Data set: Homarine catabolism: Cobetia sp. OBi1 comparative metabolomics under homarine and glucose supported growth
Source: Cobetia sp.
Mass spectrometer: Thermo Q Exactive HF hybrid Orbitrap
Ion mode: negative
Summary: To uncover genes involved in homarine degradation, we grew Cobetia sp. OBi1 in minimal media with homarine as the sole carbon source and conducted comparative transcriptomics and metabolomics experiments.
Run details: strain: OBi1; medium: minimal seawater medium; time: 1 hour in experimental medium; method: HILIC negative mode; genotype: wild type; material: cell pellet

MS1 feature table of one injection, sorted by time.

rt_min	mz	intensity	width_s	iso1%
5.83	133.040	3.8e4	13	-
5.83	110.043	3.6e4	13	-
5.83	84.027	3.4e4	40	-
5.83	115.014	3.4e4	44	-
5.83	123.019	3.1e4	10	-
5.83	191.093	3.1e4	6	-
5.83	481.194	3.0e4	27	-
5.85	110.024	1.7e5	34	-
5.85	340.046	3.9e4	28	-
5.87	61.017	1.1e5	8	-
5.87	509.114	4.4e4	19	-
5.88	281.036	1.6e5	29	-
5.88	327.045	7.2e4	26	-
5.88	360.998	6.5e4	20	-
5.88	61.036	6.4e4	41	-
5.88	425.014	5.2e4	24	-
5.88	303.029	4.6e4	34	-
5.88	127.050	3.7e4	20	-
5.90	140.034	4.2e4	36	-
5.90	227.131	4.2e4	18	-
5.91	121.051	2.2e5	6	-
5.91	122.035	1.3e5	8	-
5.91	131.035	1.1e5	7	-
5.91	162.067	9.4e4	6	-
5.91	135.067	9.2e4	13	-
5.91	122.024	5.3e4	25	-
5.91	108.039	3.6e4	9	-
5.91	152.046	3.5e4	16	-
5.93	265.044	1.7e5	30	16
5.93	289.068	1.0e5	26	-
5.93	200.056	7.4e4	20	-
5.93	248.582	3.9e4	25	-
5.93	308.063	3.9e4	29	-
5.95	135.944	2.0e5	60	-
5.95	403.147	6.1e4	31	-
5.95	187.062	4.8e4	18	-
5.95	244.059	3.3e4	25	-
5.95	160.051	3.0e4	8	-
5.96	112.016	4.1e4	29	-
5.96	94.962	3.7e4	19	-
